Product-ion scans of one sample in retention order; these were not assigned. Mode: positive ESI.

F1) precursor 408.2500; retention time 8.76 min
364.1938 ... 2; 295.1629 ... 14; 227.1755 ... 33; 199.1801 ... 80; 182.0813 ... 8
171.1902 ... 2; 165.0581 ... 5; 147.0406 ... 2; 136.0778 ... 8; 123.0439 ... 2
120.0836 ... 2; 86.0978 ... 100; 69.0722 ... 9

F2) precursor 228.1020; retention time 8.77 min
200.0660 ... 12; 199.0931 ... 4; 182.0780 ... 20; 158.1207 ... 26; 143.0719 ... 14
81.0351 ... 100; 70.0660 ... 4; 55.9412 ... 2; 53.0428 ... 22

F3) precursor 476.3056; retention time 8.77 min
459.2958 ... 18; 459.2734 ... 45; 458.2324 ... 4; 441.1417 ... 4; 440.2049 ... 3
367.2333 ... 10; 352.1826 ... 4; 331.1324 ... 6; 331.1247 ... 2; 295.1700 ... 34
274.1099 ... 7; 231.1042 ... 5; 231.0967 ... 3; 230.1013 ... 2; 229.1421 ... 3
223.1120 ... 10; 216.1144 ... 4; 205.1108 ... 5; 203.1287 ... 12; 185.1107 ... 7
182.1199 ... 4; 177.0510 ... 5; 165.1102 ... 4; 149.0747 ... 4; 147.1000 ... 100
145.0232 ... 6; 131.0692 ... 15; 101.0645 ... 3; 87.0464 ... 2; 86.1006 ... 2
84.0439 ... 2; 75.0458 ... 10; 73.0656 ... 46; 72.0818 ... 3; 57.0369 ... 11
55.0569 ... 14

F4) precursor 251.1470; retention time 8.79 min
251.1443 ... 12; 233.1630 ... 4; 216.0593 ... 4; 205.1461 ... 11; 188.0675 ... 87
178.0876 ... 7; 177.1397 ... 13; 175.0824 ... 10; 171.0462 ... 3; 160.0745 ... 100
151.1203 ... 38; 150.0952 ... 12; 150.0524 ... 6; 147.0886 ... 12; 135.0806 ... 6
132.0786 ... 31; 122.0972 ... 3; 120.0776 ... 5; 117.0557 ... 8; 103.0598 ... 2
91.0535 ... 14; 82.0671 ... 2; 73.0267 ... 16; 55.0565 ... 11

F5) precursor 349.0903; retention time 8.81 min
331.1349 ... 88; 303.1417 ... 84; 287.1449 ... 20; 285.1348 ... 61; 247.1100 ... 57
245.0930 ... 19; 217.0978 ... 53; 192.0378 ... 50; 190.0950 ... 100; 178.0783 ... 32
176.0080 ... 16; 129.0679 ... 14; 116.0692 ... 26; 91.0514 ... 69; 86.0986 ... 45
70.0647 ... 30

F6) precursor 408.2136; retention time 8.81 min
408.2118 ... 100; 390.1686 ... 9; 346.1213 ... 7; 300.1281 ... 5; 295.1664 ... 8
295.1475 ... 9; 295.1221 ... 18; 265.1633 ... 3; 265.1456 ... 14; 265.1133 ... 6
253.1523 ... 4; 248.1426 ... 4; 236.9962 ... 3; 232.0997 ... 4; 227.1776 ... 24
199.1804 ... 64; 165.0524 ... 9; 162.0664 ... 5; 150.0569 ... 6; 149.0265 ... 3
148.0736 ... 3; 144.0959 ... 3; 136.0757 ... 7; 134.0624 ... 4; 128.0644 ... 4
120.0846 ... 5; 119.0569 ... 3; 116.0753 ... 3; 116.0666 ... 4; 96.0454 ... 12
86.0984 ... 92; 84.0777 ... 5; 84.0450 ... 3; 70.0668 ... 6; 69.0712 ... 12
56.0537 ... 7

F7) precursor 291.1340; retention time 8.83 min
291.1318 ... 100; 273.1621 ... 5; 273.1166 ... 4; 258.1053 ... 5; 230.1056 ... 12
217.0896 ... 5; 201.0604 ... 6; 189.0647 ... 7; 177.0652 ... 43; 176.9576 ... 6
176.0614 ... 21; 175.0495 ... 17; 161.0813 ... 4; 158.0542 ... 4; 150.0587 ... 38
149.0542 ... 8; 149.0443 ... 2; 148.0384 ... 3; 148.0327 ... 6; 145.0667 ... 4
142.0665 ... 11; 141.0694 ... 1; 135.0848 ... 1; 131.0629 ... 5; 130.0583 ... 5
130.0350 ... 1; 104.0516 ... 8; 91.0554 ... 14; 84.0815 ... 1; 78.0316 ... 4

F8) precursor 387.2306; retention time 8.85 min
369.1938 ... 10; 369.1429 ... 28; 355.0728 ... 10; 325.1505 ... 25; 311.0682 ... 22
256.1385 ... 26; 255.1319 ... 9; 238.1166 ... 11; 237.0572 ... 6; 228.1398 ... 38
227.1381 ... 22; 225.1182 ... 3; 213.1260 ... 3; 211.1353 ... 11; 203.1345 ... 13
188.0778 ... 10; 185.1307 ... 22; 174.0813 ... 7; 155.0701 ... 7; 148.0746 ... 11
141.0595 ... 2; 129.0728 ... 72; 128.0711 ... 100; 121.0626 ... 2; 120.0833 ... 18
101.0846 ... 7; 100.0753 ... 13; 86.0988 ... 24; 84.0454 ... 2; 83.0669 ... 3
82.0667 ... 11; 81.0359 ... 24; 72.0910 ... 2; 72.0814 ... 2; 70.0701 ... 8

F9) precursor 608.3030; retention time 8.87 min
608.2972 ... 26; 591.2626 ... 3; 590.1608 ... 3; 572.2264 ... 4; 465.2268 ... 4
465.1918 ... 4; 403.1518 ... 4; 369.1955 ... 4; 368.1585 ... 14; 364.2150 ... 2
352.1945 ... 5; 351.2020 ... 5; 351.1300 ... 2; 350.1462 ... 5; 334.0988 ... 2
309.0987 ... 5; 306.1729 ... 2; 292.1227 ... 2; 277.1547 ... 2; 241.1546 ... 100
240.0945 ... 18; 233.1362 ... 2; 223.0837 ... 2; 222.0830 ... 6; 221.0731 ... 2
212.0995 ... 6; 196.1046 ... 2; 195.0642 ... 4; 195.0566 ... 2; 181.0914 ... 4
167.0856 ... 2; 144.1011 ... 25; 129.0638 ... 4; 101.0739 ... 2; 84.0423 ... 2
70.0655 ... 5

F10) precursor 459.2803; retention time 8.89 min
459.2836 ... 58; 441.2686 ... 13; 441.2122 ... 44; 441.1826 ... 89; 367.2419 ... 12
362.1630 ... 6; 344.1800 ... 6; 327.1321 ... 16; 309.1055 ... 24; 256.1056 ... 10
243.1100 ... 24; 233.1142 ... 99; 229.0986 ... 9; 227.1753 ... 59; 217.1168 ... 4
213.1374 ... 18; 211.0964 ... 18; 199.1801 ... 58; 177.0575 ... 100; 156.9793 ... 4
147.1007 ... 44; 145.0289 ... 42; 137.0696 ... 18; 117.0316 ... 3; 86.1009 ... 52
86.0939 ... 8; 84.0826 ... 17; 73.0677 ... 31; 72.0817 ... 26; 70.0694 ... 11
69.0732 ... 10; 55.0562 ... 7

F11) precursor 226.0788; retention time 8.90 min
208.0886 ... 3; 208.0628 ... 32; 207.0760 ... 7; 206.0750 ... 2; 193.9916 ... 8
181.0741 ... 15; 180.0713 ... 20; 162.0622 ... 12; 161.0651 ... 4; 154.0637 ... 6
152.0418 ... 100; 151.0358 ... 49; 148.0500 ... 4; 147.0414 ... 1; 147.0335 ... 6
138.0650 ... 1; 135.0347 ... 3; 126.0848 ... 5; 124.0445 ... 14; 123.0378 ... 1
120.0508 ... 6; 109.0235 ... 4; 108.0128 ... 2; 103.0470 ... 1; 93.0352 ... 1
92.0605 ... 15; 80.0246 ... 7; 78.0434 ... 2; 77.0401 ... 4; 66.0410 ... 11
65.0378 ... 5; 53.0376 ... 2

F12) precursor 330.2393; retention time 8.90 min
312.1208 ... 3; 279.1475 ... 1; 266.1000 ... 1; 244.0833 ... 3; 233.1296 ... 2
231.1853 ... 2; 231.1694 ... 13; 216.0903 ... 1; 199.1466 ... 17; 185.1639 ... 4
171.1494 ... 79; 168.0783 ... 1; 143.1528 ... 2; 132.1001 ... 6; 86.0984 ... 5
72.0831 ... 100; 57.0587 ... 2; 55.0574 ... 13; 53.0468 ... 2

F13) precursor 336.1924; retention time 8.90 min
318.1419 ... 5; 313.1109 ... 20; 295.0960 ... 100; 267.1072 ... 4; 267.0908 ... 10
251.1048 ... 2; 249.0899 ... 83; 248.1282 ... 2; 244.1053 ... 2; 238.1371 ... 3
237.1218 ... 42; 221.0902 ... 4; 205.0906 ... 4; 191.1187 ... 9; 191.1012 ... 2
178.0528 ... 3; 175.1179 ... 3; 171.1134 ... 32; 166.0852 ... 92; 162.0580 ... 2
159.1001 ... 2; 143.1167 ... 53; 134.0624 ... 8; 131.0487 ... 2; 129.0659 ... 2
120.0802 ... 73; 115.1284 ... 1; 102.0558 ... 3; 93.0731 ... 3; 84.9606 ... 34
77.0430 ... 3; 72.0816 ... 77; 57.0624 ... 3; 55.0638 ... 1; 55.0586 ... 8
53.0455 ... 2

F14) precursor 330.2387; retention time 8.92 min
312.1085 ... 4; 279.1406 ... 2; 231.1708 ... 15; 228.1042 ... 1; 216.0786 ... 2
211.1411 ... 2; 199.1423 ... 26; 185.1632 ... 3; 171.1494 ... 73; 143.1462 ... 1
132.1024 ... 3; 86.0964 ... 5; 72.0827 ... 100; 70.0691 ... 1; 57.0601 ... 3
56.0546 ... 1; 55.0569 ... 15

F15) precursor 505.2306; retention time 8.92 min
505.2353 ... 22; 459.2608 ... 3; 459.1658 ... 2; 369.1429 ... 2; 313.1078 ... 13
295.0962 ... 100; 295.0511 ... 3; 267.1015 ... 7; 259.1030 ... 2; 249.0898 ... 46
237.0855 ... 2; 225.1278 ... 1; 221.0858 ... 2; 211.1486 ... 2; 136.0748 ... 2
84.9613 ... 7

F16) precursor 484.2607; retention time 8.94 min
466.2483 ... 100; 448.2426 ... 3; 446.2523 ... 2; 438.2644 ... 7; 438.2433 ... 2
392.1645 ... 2; 353.1629 ... 8; 352.1585 ... 2; 333.1548 ... 3; 325.1728 ... 2
322.0917 ... 4; 318.1490 ... 4; 306.1089 ... 2; 276.0950 ... 2; 274.1309 ... 2
273.1232 ... 2; 256.1120 ... 3; 255.1393 ... 3; 255.1073 ... 5; 249.0895 ... 2
235.1048 ... 3; 228.1196 ... 2; 227.1028 ... 2; 221.0866 ... 2; 215.1228 ... 2
214.0736 ... 2; 213.1392 ... 3; 213.0544 ... 3; 211.1432 ... 8; 186.0624 ... 2
185.1664 ... 2; 185.1261 ... 2; 183.1454 ... 2; 177.0515 ... 2; 86.0989 ... 2
70.0664 ... 2

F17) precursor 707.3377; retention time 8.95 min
561.2624 ... 5; 515.2216 ... 18; 497.1990 ... 100; 497.1277 ... 2; 496.2242 ... 2
496.1926 ... 9; 495.2179 ... 3; 477.2379 ... 1; 461.2302 ... 2; 459.2505 ... 8
459.2284 ... 31; 433.1623 ... 2; 407.0879 ... 2; 378.1243 ... 3; 323.0847 ... 4
305.0746 ... 5; 291.1634 ... 4; 287.0662 ... 40; 287.0266 ... 3; 286.0662 ... 11
285.0634 ... 4; 267.1071 ... 8; 250.0810 ... 1; 249.0964 ... 12; 249.0879 ... 9
249.0550 ... 2; 173.0855 ... 3; 147.0802 ... 3

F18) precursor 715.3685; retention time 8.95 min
697.3316 ... 2; 600.2709 ... 1; 523.2562 ... 2; 506.1471 ... 1; 505.2308 ... 88
505.1742 ... 4; 505.1379 ... 2; 504.2061 ... 4; 503.6007 ... 1; 459.2159 ... 5
449.1953 ... 2; 415.1381 ... 2; 386.1440 ... 1; 313.1108 ... 9; 295.0967 ... 100
294.1644 ... 3; 267.0905 ... 1; 249.0915 ... 13; 84.9611 ... 1; 70.0654 ... 1

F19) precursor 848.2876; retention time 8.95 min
848.2795 ... 35; 802.2799 ... 23; 638.3125 ... 10; 638.2544 ... 27; 638.1760 ... 14
638.1439 ... 27; 638.0672 ... 7; 618.2197 ... 27; 592.1841 ... 20; 592.1653 ... 16
592.1423 ... 49; 592.1309 ... 29; 592.1160 ... 33; 476.1934 ... 18; 474.2280 ... 23
474.2076 ... 58; 474.1845 ... 6; 474.1000 ... 12; 429.0965 ... 28; 410.1553 ... 16
410.0806 ... 49; 384.1317 ... 100; 384.1086 ... 32; 382.0159 ... 82; 372.0325 ... 47
364.0102 ... 5; 338.0247 ... 20; 309.0663 ... 5; 294.0412 ... 42; 294.0199 ... 9
266.0747 ... 9; 144.0659 ... 5

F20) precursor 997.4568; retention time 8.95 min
997.4466 ... 6; 787.3303 ... 35; 787.3016 ... 10; 787.2772 ... 5; 787.2471 ... 12
621.2025 ... 2; 601.1695 ... 4; 595.2061 ... 13; 595.1723 ... 3; 577.1871 ... 100
575.3284 ... 4; 479.1622 ... 2; 461.1791 ... 3; 461.1646 ... 1; 385.0479 ... 2
367.0484 ... 13; 349.0428 ... 6; 251.0396 ... 2; 251.0222 ... 1; 249.0851 ... 8

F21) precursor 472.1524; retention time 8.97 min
454.1862 ... 7; 454.1532 ... 3; 431.1308 ... 16; 413.1226 ... 8; 413.0988 ... 5
385.1197 ... 88; 383.1085 ... 2; 301.0972 ... 1; 301.0809 ... 1; 283.0738 ... 100
283.0497 ... 2; 267.0797 ... 7; 265.0628 ... 26; 263.0515 ... 6; 263.0381 ... 3
249.0374 ... 3; 247.0136 ... 1; 239.0016 ... 1; 224.9958 ... 2; 223.0133 ... 4
212.1430 ... 1; 208.9998 ... 9; 207.0329 ... 1; 206.9890 ... 1; 195.0179 ... 14
193.1387 ... 5; 193.0063 ... 2; 181.0042 ... 4; 180.0114 ... 4; 174.9840 ... 5
169.0044 ... 5; 166.1203 ... 1; 160.9660 ... 1; 131.0470 ... 1; 126.0575 ... 2
125.9931 ... 3

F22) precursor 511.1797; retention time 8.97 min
511.1785 ... 45; 493.1912 ... 8; 475.2154 ... 5; 465.2599 ... 33; 430.0807 ... 6
419.1133 ... 5; 396.2104 ... 7; 383.1186 ... 9; 376.1428 ... 4; 319.0551 ... 8
309.1681 ... 4; 301.1327 ... 8; 301.1112 ... 15; 301.0850 ... 4; 301.0435 ... 100
296.1089 ... 5; 283.0702 ... 4; 283.0477 ... 6; 281.0946 ... 9; 273.1260 ... 5
273.0374 ... 4; 258.0398 ... 4; 255.0192 ... 4; 239.0343 ... 6; 230.1122 ... 5
211.1423 ... 11; 193.1240 ... 4; 187.9672 ... 5; 187.9577 ... 14; 183.0925 ... 8
169.0654 ... 5; 167.1131 ... 4; 165.1350 ... 8; 154.0850 ... 6; 148.1090 ... 4
70.0672 ... 6

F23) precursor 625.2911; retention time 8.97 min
625.2833 ... 8; 433.1780 ... 1; 433.1520 ... 1; 415.1539 ... 100; 398.0458 ... 1
397.1411 ... 44; 369.1508 ... 57; 295.0988 ... 2; 267.1004 ... 9; 249.0925 ... 45
205.0161 ... 7; 187.0072 ... 7; 183.0870 ... 1; 177.0236 ... 5; 159.0119 ... 14

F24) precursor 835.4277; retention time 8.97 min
625.2821 ... 37; 625.2313 ... 1; 625.1622 ... 3; 624.2381 ... 1; 623.2900 ... 1
477.1809 ... 2; 433.1611 ... 2; 415.1533 ... 100; 415.0654 ... 2; 413.8323 ... 1
397.1389 ... 27; 387.1638 ... 2; 369.1517 ... 34; 267.0949 ... 1; 249.0928 ... 10
249.0724 ... 2; 205.0142 ... 3; 187.0050 ... 2; 177.0218 ... 3; 159.0114 ... 4

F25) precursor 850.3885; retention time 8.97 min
850.3796 ... 1; 832.3538 ... 2; 640.2953 ... 2; 640.2587 ... 3; 640.2211 ... 2
622.2721 ... 1; 596.2704 ... 6; 490.2063 ... 2; 490.1956 ... 1; 490.1761 ... 3
476.2151 ... 41; 476.1921 ... 18; 474.2029 ... 1; 472.1912 ... 4; 433.1376 ... 3
412.0993 ... 3; 390.1579 ... 4; 386.1253 ... 100; 384.1190 ... 5; 358.1476 ... 3
358.1240 ... 5; 298.0768 ... 2; 282.0750 ... 2; 280.0556 ... 1; 280.0379 ... 1
264.0689 ... 1; 179.9819 ... 1; 178.9798 ... 3; 161.9697 ... 1; 147.9626 ... 1
55.9373 ... 1

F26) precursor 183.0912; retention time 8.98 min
183.0897 ... 96; 181.0746 ... 19; 179.0575 ... 2; 168.0668 ... 50; 167.0608 ... 15
166.0609 ... 5; 156.0794 ... 7; 155.0706 ... 6; 154.0642 ... 22; 153.0552 ... 2
142.0636 ... 22; 141.0558 ... 15; 140.0491 ... 31; 139.0513 ... 3; 130.0637 ... 1
129.0686 ... 7; 128.0585 ... 15; 127.0531 ... 8; 126.0462 ... 2; 117.0573 ... 2
116.0489 ... 6; 115.0532 ... 100; 114.0455 ... 8; 113.0394 ... 4; 102.0490 ... 1
101.0395 ... 1; 90.0474 ... 2; 89.0393 ... 20; 88.0306 ... 2; 87.0249 ... 1
77.0398 ... 2; 75.0246 ... 1; 65.0407 ... 6; 63.0248 ... 5; 62.0178 ... 1

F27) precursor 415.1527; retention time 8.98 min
415.1508 ... 16; 397.1778 ... 8; 397.1471 ... 24; 397.1240 ... 7; 371.1619 ... 3
369.1536 ... 43; 329.0840 ... 2; 325.0985 ... 3; 284.1364 ... 3; 267.1017 ... 17
249.0899 ... 100; 241.0914 ... 3; 229.1516 ... 6; 217.1487 ... 2; 211.1514 ... 2
211.1457 ... 3; 209.0669 ... 2; 205.0115 ... 8; 193.0976 ... 2; 187.0051 ... 19
183.0995 ... 2; 183.0403 ... 2; 177.0178 ... 12; 169.0847 ... 2; 163.0569 ... 2
159.0126 ... 58; 157.0842 ... 5; 147.0735 ... 1; 138.0225 ... 3; 133.9941 ... 2
124.0011 ... 3; 97.9928 ... 2; 70.0669 ... 7; 60.0460 ... 1; 56.9721 ... 3

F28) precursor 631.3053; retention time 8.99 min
613.2967 ... 3; 613.2443 ... 1; 567.2638 ... 1; 421.2271 ... 1; 421.2039 ... 2
421.1733 ... 37; 421.1083 ... 1; 403.1659 ... 11; 403.1392 ... 1; 393.1746 ... 80
375.1612 ... 100; 373.9729 ... 3; 369.2150 ... 1; 354.1761 ... 2; 329.1736 ... 2
291.1287 ... 6; 273.1195 ... 56; 270.1409 ... 1; 262.0743 ... 1; 255.1107 ... 11
253.1073 ... 1; 253.0900 ... 1; 249.0943 ... 2; 245.1348 ... 1; 231.0772 ... 1
228.1011 ... 1; 227.1143 ... 3; 213.0620 ... 8; 212.1045 ... 8; 211.1380 ... 1
193.1320 ... 4; 189.0652 ... 3; 185.1048 ... 9; 160.0343 ... 5; 144.1072 ... 2

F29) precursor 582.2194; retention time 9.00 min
582.2114 ... 10; 564.2155 ... 7; 416.1540 ... 66; 416.1055 ... 11; 415.1532 ... 14
400.1658 ... 4; 398.1619 ... 4; 398.1445 ... 10; 398.1301 ... 4; 397.1469 ... 12
372.1670 ... 5; 372.0785 ... 100; 371.0785 ... 51; 370.1526 ... 25; 369.1361 ... 13
354.0771 ... 75; 353.0704 ... 18; 353.0510 ... 3; 335.0577 ... 10; 328.0708 ... 5
326.0800 ... 10; 325.0695 ... 8; 312.0447 ... 5; 308.0588 ... 6; 307.0638 ... 8
250.0944 ... 15; 249.0889 ... 27; 206.0162 ... 21; 205.0197 ... 41; 188.0044 ... 8
187.0033 ... 19; 183.0965 ... 8; 178.0284 ... 13; 177.0194 ... 25; 160.0138 ... 31
159.0100 ... 62

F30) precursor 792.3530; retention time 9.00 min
774.2513 ... 8; 626.2978 ... 11; 626.2668 ... 11; 626.1935 ... 15; 625.2862 ... 7
582.2321 ... 47; 582.2137 ... 29; 581.2243 ... 56; 581.0994 ... 11; 553.2488 ... 11
516.3023 ... 7; 463.2421 ... 6; 434.1646 ... 6; 433.1537 ... 6; 416.1810 ... 6
416.1525 ... 68; 415.1528 ... 100; 398.1592 ... 33; 398.1268 ... 13; 397.1476 ... 40
372.1066 ... 26; 372.0872 ... 77; 371.0826 ... 92; 371.0648 ... 16; 370.1645 ... 9
370.1499 ... 17; 369.1407 ... 29; 354.0829 ... 17; 354.0576 ... 8; 353.0705 ... 28
336.0648 ... 8; 335.0527 ... 11; 205.0198 ... 23; 205.0091 ... 6; 169.0965 ... 14
159.0042 ... 20

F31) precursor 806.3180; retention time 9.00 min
596.1729 ... 23; 476.2152 ... 6; 476.1948 ... 4; 474.1902 ... 1; 448.1220 ... 3
432.1287 ... 33; 430.1263 ... 6; 414.1406 ... 3; 414.1179 ... 4; 412.1265 ... 2
386.1255 ... 100; 386.0515 ... 6; 370.1330 ... 11; 358.1467 ... 6; 358.1305 ... 4
281.0828 ... 1; 237.9914 ... 6; 222.0004 ... 2; 210.0006 ... 2; 209.9900 ... 4
191.9918 ... 2; 179.9852 ... 1; 178.9789 ... 4; 175.9933 ... 5; 147.9585 ... 3

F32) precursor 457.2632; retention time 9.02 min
416.1577 ... 18; 398.1521 ... 10; 393.1324 ... 12; 382.2206 ... 12; 371.0903 ... 7
371.0749 ... 7; 370.1599 ... 17; 353.0681 ... 7; 340.1900 ... 9; 328.0890 ... 9
325.1889 ... 9; 324.2195 ... 18; 291.1133 ... 8; 290.0716 ... 8; 269.1432 ... 56
260.2032 ... 8; 249.0892 ... 35; 246.1751 ... 6; 243.1355 ... 11; 241.1548 ... 54
227.1804 ... 13; 213.1247 ... 54; 211.1439 ... 61; 205.0215 ... 12; 183.1500 ... 37
183.0905 ... 7; 177.0225 ... 16; 171.0219 ... 6; 169.0674 ... 6; 159.0111 ... 42
130.0901 ... 10; 128.0720 ... 100; 116.0731 ... 8; 86.0981 ... 25; 72.0823 ... 6
70.0674 ... 35

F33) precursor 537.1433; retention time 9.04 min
519.1977 ... 1; 519.1680 ... 2; 371.0811 ... 100; 357.1596 ... 1; 354.1813 ... 1
353.0684 ... 61; 343.0813 ... 1; 335.0616 ... 15; 327.0863 ... 4; 325.0766 ... 17
307.0630 ... 8; 282.0491 ... 2; 281.0664 ... 4; 279.0764 ... 2; 223.0279 ... 6
205.0155 ... 43; 187.0056 ... 8; 177.0205 ... 34; 166.0851 ... 1; 159.0116 ... 65

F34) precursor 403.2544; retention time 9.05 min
359.1960 ... 14; 301.1071 ... 8; 300.1870 ... 12; 296.2013 ... 45; 295.1251 ... 33
290.1674 ... 20; 283.0810 ... 8; 272.1264 ... 16; 260.1096 ... 27; 253.0971 ... 15
224.0919 ... 16; 203.1451 ... 17; 201.1256 ... 34; 201.1126 ... 8; 198.0999 ... 13
196.1067 ... 13; 191.9872 ... 10; 187.1403 ... 16; 187.0930 ... 10; 184.0717 ... 13
183.0901 ... 29; 181.0390 ... 16; 173.1292 ... 100; 173.0977 ... 9; 167.0766 ... 15
163.0315 ... 59; 156.0303 ... 12; 145.0273 ... 23; 128.1072 ... 13; 116.0735 ... 33
91.0581 ... 16; 86.0974 ... 73; 74.0623 ... 12; 72.0831 ... 9; 69.0715 ... 12
68.0511 ... 9

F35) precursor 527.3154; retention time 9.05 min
527.3182 ... 100; 509.1808 ... 3; 483.2690 ... 1; 447.1862 ... 2; 440.2641 ... 2
438.2532 ... 9; 436.1754 ... 3; 429.1332 ... 3; 428.1326 ... 2; 410.2721 ... 2
381.2621 ... 1; 381.2326 ... 2; 369.0764 ... 1; 368.1972 ... 5; 366.1663 ... 3
331.1004 ... 2; 325.1906 ... 3; 324.2210 ... 10; 317.1786 ... 17; 315.1062 ... 8
297.1882 ... 3; 297.0763 ... 5; 217.1095 ... 2; 211.1432 ... 26; 209.1376 ... 2
204.0999 ... 4; 183.1512 ... 33; 182.0973 ... 2; 181.9906 ... 1; 147.0820 ... 3
147.0688 ... 2; 142.0914 ... 2; 112.0768 ... 1; 90.0531 ... 2; 86.0992 ... 6
70.0674 ... 15

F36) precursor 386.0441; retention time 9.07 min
368.1608 ... 2; 340.2081 ... 3; 274.1913 ... 3; 255.1377 ... 2; 237.9910 ... 15
219.9811 ... 5; 219.0044 ... 1; 209.9970 ... 60; 194.9721 ... 1; 192.9948 ... 5
191.9862 ... 100; 187.9512 ... 2; 187.0700 ... 1; 184.0588 ... 1; 178.9760 ... 2
176.9717 ... 2; 176.9600 ... 4; 174.9835 ... 4; 173.9750 ... 3; 163.9920 ... 7
161.9756 ... 1; 159.0128 ... 2; 147.9976 ... 1; 146.0076 ... 2; 131.9701 ... 3
128.0692 ... 6; 118.0434 ... 6; 116.0717 ... 4; 91.0551 ... 6; 86.0981 ... 2
77.0388 ... 2; 72.9383 ... 2; 72.0849 ... 2; 70.0680 ... 6; 55.9378 ... 5

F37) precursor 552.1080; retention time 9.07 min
534.2124 ... 4; 435.1563 ... 4; 386.0601 ... 13; 386.0449 ... 23; 358.0570 ... 18
358.0441 ... 12; 342.0540 ... 4; 340.0353 ... 11; 337.1279 ... 4; 320.1597 ... 3
306.1262 ... 3; 237.9924 ... 100; 233.1505 ... 2; 222.0000 ... 4; 219.9756 ... 4
214.1297 ... 3; 213.1231 ... 5; 211.1509 ... 2; 209.9980 ... 81; 192.9977 ... 5
191.9877 ... 94; 190.9895 ... 2; 179.9594 ... 3; 178.9789 ... 7; 176.9599 ... 3
175.9841 ... 2; 163.9978 ... 3; 160.9665 ... 5; 148.0954 ... 3; 147.9581 ... 8
136.0790 ... 7; 131.9696 ... 4; 118.0438 ... 2; 86.0987 ... 3; 72.9370 ... 2
55.9376 ... 3

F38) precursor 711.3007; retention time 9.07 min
693.3153 ... 25; 693.2925 ... 17; 693.2717 ... 25; 693.2003 ... 4; 592.2258 ... 3
495.1759 ... 15; 471.2362 ... 7; 467.2006 ... 12; 467.1794 ... 29; 459.1825 ... 7
457.0876 ... 9; 409.1853 ... 2; 384.1252 ... 6; 354.1733 ... 4; 343.1912 ... 2
332.1119 ... 8; 321.1398 ... 4; 304.1269 ... 6; 299.1416 ... 2; 217.1201 ... 100
199.1001 ... 16; 166.0804 ... 6; 136.0759 ... 41; 70.0632 ... 5

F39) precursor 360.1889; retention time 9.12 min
360.1851 ... 27; 342.1562 ... 6; 332.1569 ... 4; 314.1100 ... 5; 300.1493 ... 7
299.1428 ... 15; 297.1397 ... 5; 296.1164 ... 5; 263.1313 ... 16; 245.1280 ... 40
243.0749 ... 5; 229.1358 ... 5; 217.1585 ... 3; 217.1310 ... 74; 213.1224 ... 50
201.0974 ... 9; 190.1243 ... 17; 172.1116 ... 4; 171.1111 ... 6; 166.0576 ... 10
164.0749 ... 6; 151.0780 ... 4; 151.0502 ... 4; 144.1201 ... 10; 143.1135 ... 7
132.1061 ... 7; 120.0825 ... 54; 116.0728 ... 18; 103.0578 ... 6; 98.0620 ... 5
87.1020 ... 8; 86.0998 ... 21; 74.0618 ... 6; 72.0842 ... 10; 70.0669 ... 100
69.0685 ... 5

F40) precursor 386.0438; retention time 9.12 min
369.1309 ... 2; 368.1899 ... 2; 368.1541 ... 2; 340.1873 ... 5; 294.1381 ... 3
282.0610 ... 3; 239.1388 ... 2; 239.1318 ... 3; 237.9935 ... 17; 222.1085 ... 2
219.9944 ... 3; 219.9773 ... 4; 209.9967 ... 39; 209.0939 ... 2; 208.9643 ... 2
195.1120 ... 3; 192.9979 ... 2; 192.9878 ... 2; 191.9861 ... 100; 183.1527 ... 3
176.9645 ... 10; 174.9854 ... 7; 169.0673 ... 2; 163.9906 ... 7; 159.0265 ... 2
140.0783 ... 2; 136.0793 ... 4; 118.0461 ... 3; 118.0411 ... 3; 116.0703 ... 2
110.0719 ... 2; 91.0545 ... 6; 86.0973 ... 3; 72.0798 ... 2; 70.0682 ... 3
55.9414 ... 4

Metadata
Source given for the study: vinegar
Instrument: Agilent 5977B,  TripleTOF5600
Material: commercial vinegar
Project: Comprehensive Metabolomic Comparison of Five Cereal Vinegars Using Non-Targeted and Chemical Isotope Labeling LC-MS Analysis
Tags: GC-MS, LC-MS
MassIVE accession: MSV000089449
